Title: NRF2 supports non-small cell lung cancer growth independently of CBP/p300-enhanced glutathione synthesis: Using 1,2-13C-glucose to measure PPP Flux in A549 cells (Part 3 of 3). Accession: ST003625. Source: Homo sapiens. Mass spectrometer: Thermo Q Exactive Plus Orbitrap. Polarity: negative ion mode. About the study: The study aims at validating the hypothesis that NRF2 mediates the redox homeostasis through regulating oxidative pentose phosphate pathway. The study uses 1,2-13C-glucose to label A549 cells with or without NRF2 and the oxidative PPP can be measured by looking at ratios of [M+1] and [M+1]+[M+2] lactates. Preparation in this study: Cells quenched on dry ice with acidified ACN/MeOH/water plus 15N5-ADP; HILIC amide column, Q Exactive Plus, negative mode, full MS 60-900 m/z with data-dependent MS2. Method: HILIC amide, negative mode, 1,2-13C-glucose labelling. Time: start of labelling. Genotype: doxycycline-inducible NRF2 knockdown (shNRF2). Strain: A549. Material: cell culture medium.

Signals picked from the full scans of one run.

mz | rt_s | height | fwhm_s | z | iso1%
159.904 | 131 | 2.5e5 | 2 | - | -
134.945 | 131 | 1.7e5 | 2 | - | -
176.960 | 131 | 1.6e5 | 2 | - | -
140.985 | 131 | 1.4e5 | 2 | - | -
166.983 | 131 | 1.2e5 | 4 | - | -
253.941 | 131 | 9.1e4 | 9 | - | -
161.935 | 131 | 7.6e4 | 3 | - | -
127.025 | 131 | 7.0e4 | 3 | - | -
130.991 | 132 | 1.2e6 | 3 | - | -
192.033 | 132 | 2.3e5 | 4 | - | -
258.046 | 132 | 1.6e5 | 9 | - | -
327.067 | 132 | 1.6e5 | 3 | - | -
186.924 | 132 | 1.4e5 | 2 | - | -
172.829 | 132 | 1.3e5 | 4 | - | -
166.834 | 132 | 1.1e5 | 3 | - | -
159.844 | 132 | 8.6e4 | 2 | - | -
306.010 | 132 | 8.4e4 | 3 | - | -
159.029 | 132 | 8.2e4 | 4 | - | -
268.801 | 132 | 7.4e4 | 4 | - | -
348.043 | 132 | 7.0e4 | 2 | - | -
310.036 | 132 | 7.1e5 | 2 | 1 | 18
119.946 | 132 | 6.2e5 | 11 | - | -
190.036 | 132 | 5.0e5 | 3 | - | -
181.061 | 132 | 3.7e5 | 2 | - | -
301.051 | 132 | 2.7e5 | 3 | - | -
196.903 | 132 | 2.6e5 | 5 | - | -
271.041 | 132 | 2.4e5 | 4 | - | -
121.943 | 132 | 2.4e5 | 10 | - | -
241.030 | 132 | 2.1e5 | 12 | - | -
126.904 | 132 | 1.7e5 | 38 | - | -
119.975 | 132 | 1.7e5 | 5 | - | -
277.033 | 132 | 1.7e5 | 3 | - | -
217.011 | 132 | 1.7e5 | 5 | - | -
168.835 | 132 | 1.6e5 | 6 | - | -
125.899 | 132 | 1.6e5 | 1 | - | -
176.038 | 132 | 1.5e5 | 2 | - | -
230.034 | 132 | 1.5e5 | 2 | - | -
144.040 | 132 | 1.2e5 | 3 | - | -
277.096 | 132 | 1.2e5 | 2 | - | -
216.853 | 132 | 1.1e5 | 3 | - | -
245.043 | 132 | 9.4e4 | 5 | - | -
95.980 | 132 | 8.8e4 | 2 | - | -
241.050 | 132 | 8.7e4 | 3 | - | -
329.064 | 132 | 8.1e4 | 6 | - | -
111.030 | 132 | 8.1e4 | 5 | - | -
201.036 | 132 | 7.7e4 | 4 | - | -
201.076 | 132 | 7.5e4 | 3 | - | -
242.103 | 132 | 7.1e4 | 3 | - | -
134.046 | 132 | 3.2e5 | 7 | - | -
293.176 | 132 | 2.0e5 | 4 | - | -
122.974 | 132 | 1.7e5 | 6 | - | -
304.013 | 132 | 1.6e5 | 3 | - | -
187.060 | 132 | 1.4e5 | 2 | - | -
259.050 | 132 | 1.1e5 | 1 | - | -
309.101 | 132 | 9.6e4 | 3 | - | -
329.152 | 132 | 9.5e4 | 3 | - | -
245.034 | 132 | 9.5e4 | 2 | - | -
357.239 | 132 | 9.0e4 | 3 | - | -
284.775 | 132 | 8.3e4 | 3 | - | -
315.067 | 132 | 8.3e4 | 4 | - | -
362.980 | 132 | 8.0e4 | 4 | - | -
269.212 | 132 | 7.7e4 | 9 | - | -
208.072 | 132 | 7.6e4 | 5 | - | -
249.097 | 132 | 3.6e5 | 2 | - | -
191.049 | 132 | 3.5e5 | 2 | - | -
187.046 | 132 | 1.6e5 | 2 | - | -
215.877 | 132 | 9.0e4 | 2 | - | -
134.896 | 133 | 4.6e5 | 2 | - | -
213.879 | 133 | 2.1e5 | 2 | - | -
96.968 | 133 | 2.0e5 | 11 | - | -
237.952 | 133 | 1.4e5 | 3 | - | -
129.018 | 133 | 1.3e5 | 5 | - | -
255.822 | 133 | 1.3e5 | 2 | - | -
257.819 | 133 | 1.2e5 | 2 | - | -
173.885 | 133 | 9.7e4 | 6 | - | -
248.846 | 133 | 4.6e5 | 8 | - | -
167.877 | 133 | 3.8e5 | 117 | - | -
161.913 | 133 | 2.2e5 | 7 | - | -
225.926 | 133 | 7.7e4 | 2 | - | -
236.953 | 133 | 7.4e5 | 4 | - | -
116.024 | 133 | 1.5e5 | 5 | - | -
129.990 | 134 | 1.3e5 | 16 | - | -
379.252 | 134 | 6.9e4 | 12 | - | -
169.876 | 135 | 3.3e5 | 99 | - | -
140.985 | 135 | 3.1e5 | 4 | - | -
223.019 | 135 | 1.0e5 | 12 | - | -
339.200 | 135 | 6.8e4 | 4 | - | -
116.971 | 135 | 1.5e5 | 3 | - | -
295.085 | 135 | 8.1e4 | 11 | - | -
243.160 | 135 | 1.6e5 | 6 | - | -
125.899 | 135 | 1.2e5 | 2 | - | -
117.927 | 136 | 7.7e5 | 17 | - | -
337.906 | 136 | 4.9e5 | 59 | - | -
249.099 | 136 | 4.4e5 | 7 | - | -
268.094 | 136 | 7.6e4 | 5 | - | -
116.933 | 136 | 2.3e5 | 4 | - | -
349.251 | 136 | 1.5e5 | 12 | - | -
249.002 | 136 | 8.8e4 | 9 | - | -
194.855 | 136 | 9.1e4 | 5 | - | -
392.846 | 137 | 1.1e5 | 10 | - | -
240.036 | 137 | 7.8e4 | 10 | - | -
113.060 | 137 | 7.6e4 | 11 | - | -
112.984 | 137 | 5.4e5 | 9 | - | -
125.042 | 137 | 1.3e5 | 14 | - | -
390.847 | 137 | 9.2e4 | 9 | - | -
196.852 | 137 | 8.6e4 | 6 | - | -
266.078 | 137 | 8.4e4 | 5 | - | -
177.040 | 137 | 8.3e4 | 10 | - | -
145.086 | 137 | 7.0e4 | 8 | - | -
98.023 | 137 | 6.7e5 | 14 | 1 | 7
107.035 | 137 | 1.4e5 | 2 | - | -
248.952 | 137 | 1.3e5 | 14 | - | -
171.873 | 137 | 1.3e5 | 86 | - | -
122.035 | 137 | 8.5e4 | 8 | - | -
124.050 | 137 | 7.2e4 | 3 | - | -
248.845 | 138 | 4.2e5 | 7 | - | -
253.074 | 138 | 9.4e4 | 10 | - | -
294.982 | 138 | 8.8e4 | 13 | - | -
383.881 | 138 | 2.5e5 | 11 | - | -
116.933 | 138 | 2.0e5 | 2 | - | -
351.221 | 138 | 8.3e4 | 12 | - | -
116.971 | 139 | 1.1e5 | 2 | - | -
127.050 | 139 | 8.7e4 | 19 | - | -
135.030 | 139 | 1.8e5 | 5 | - | -
125.899 | 139 | 9.9e4 | 5 | - | -
381.881 | 139 | 2.7e5 | 25 | - | -
339.904 | 139 | 2.1e5 | 22 | - | -
297.243 | 139 | 7.9e4 | 8 | - | -
140.985 | 140 | 3.1e5 | 4 | - | -
251.059 | 140 | 7.9e4 | 17 | - | -
306.058 | 140 | 1.4e5 | 6 | - | -
248.998 | 140 | 1.1e5 | 10 | - | -
116.971 | 140 | 1.0e5 | 4 | - | -
346.260 | 140 | 8.6e4 | 8 | - | -
132.056 | 140 | 7.4e4 | 4 | - | -
60.001 | 141 | 1.3e5 | 6 | - | -
200.998 | 141 | 7.3e4 | 13 | - | -
279.039 | 141 | 1.1e5 | 5 | - | -
248.994 | 141 | 1.0e5 | 26 | - | -
69.008 | 141 | 2.7e5 | 79 | - | -
125.899 | 142 | 8.8e4 | 2 | - | -
128.009 | 142 | 7.3e4 | 4 | - | -
112.050 | 142 | 4.6e5 | 5 | 1 | 7
135.970 | 142 | 9.1e5 | 11 | - | -
249.100 | 142 | 3.9e5 | 4 | - | -
116.933 | 142 | 2.0e5 | 5 | - | -
132.056 | 142 | 8.6e4 | 1 | - | -
159.914 | 142 | 7.5e4 | 2 | - | -
330.032 | 143 | 4.5e5 | 61 | - | -
62.003 | 143 | 1.3e5 | 4 | - | -
281.983 | 143 | 6.9e4 | 10 | - | -
268.094 | 143 | 7.4e4 | 15 | - | -
125.899 | 143 | 7.4e4 | 2 | - | -
114.935 | 144 | 4.7e5 | 85 | - | -
141.091 | 144 | 7.2e4 | 10 | - | -
146.907 | 144 | 1.4e5 | 11 | - | -
248.846 | 145 | 3.7e5 | 5 | - | -
116.933 | 145 | 2.1e5 | 2 | - | -
222.090 | 145 | 1.3e5 | 2 | - | -
125.899 | 145 | 9.6e4 | 3 | - | -
216.981 | 145 | 2.5e5 | 4 | - | -
143.063 | 147 | 7.2e4 | 4 | - | -
249.100 | 147 | 3.3e5 | 5 | - | -
125.899 | 148 | 1.1e5 | 3 | - | -
101.023 | 148 | 1.1e6 | 2 | - | -
116.933 | 148 | 2.2e5 | 4 | - | -
116.971 | 149 | 1.3e5 | 5 | - | -
125.898 | 149 | 1.1e5 | 6 | - | -
354.086 | 149 | 1.0e5 | 19 | - | -
134.893 | 149 | 7.8e5 | 3 | - | -
113.034 | 149 | 7.0e4 | 4 | - | -
112.954 | 149 | 1.5e5 | 11 | - | -
248.846 | 150 | 3.3e5 | 7 | - | -
173.045 | 150 | 8.7e4 | 4 | - | -
526.165 | 150 | 6.8e4 | 4 | - | -
298.060 | 150 | 9.0e4 | 21 | - | -
89.023 | 151 | 1.3e5 | 6 | - | -
136.025 | 151 | 8.4e4 | 7 | - | -
187.060 | 152 | 2.1e5 | 3 | - | -
100.932 | 152 | 1.7e5 | 22 | - | -
217.011 | 152 | 1.2e5 | 2 | - | -
327.086 | 152 | 1.2e5 | 29 | - | -
116.971 | 152 | 9.9e4 | 3 | - | -
249.101 | 152 | 3.1e5 | 7 | - | -
116.933 | 152 | 2.2e5 | 9 | - | -
125.899 | 152 | 1.1e5 | 7 | - | -
327.057 | 153 | 1.3e5 | 25 | - | -
130.991 | 154 | 7.7e5 | 2 | - | -
157.036 | 155 | 8.0e5 | 4 | - | -
220.032 | 155 | 1.1e5 | 3 | - | -
100.932 | 155 | 2.0e5 | 1 | - | -
213.016 | 155 | 7.2e4 | 6 | - | -
328.070 | 156 | 1.1e5 | 29 | - | -
116.971 | 156 | 8.0e4 | 4 | - | -
114.030 | 156 | 7.4e4 | 5 | - | -
215.023 | 156 | 5.3e5 | 4 | - | -
242.043 | 156 | 3.5e5 | 6 | - | -
357.061 | 156 | 1.9e5 | 3 | - | -
173.081 | 156 | 6.9e4 | 5 | - | -
248.846 | 157 | 2.9e5 | 7 | - | -
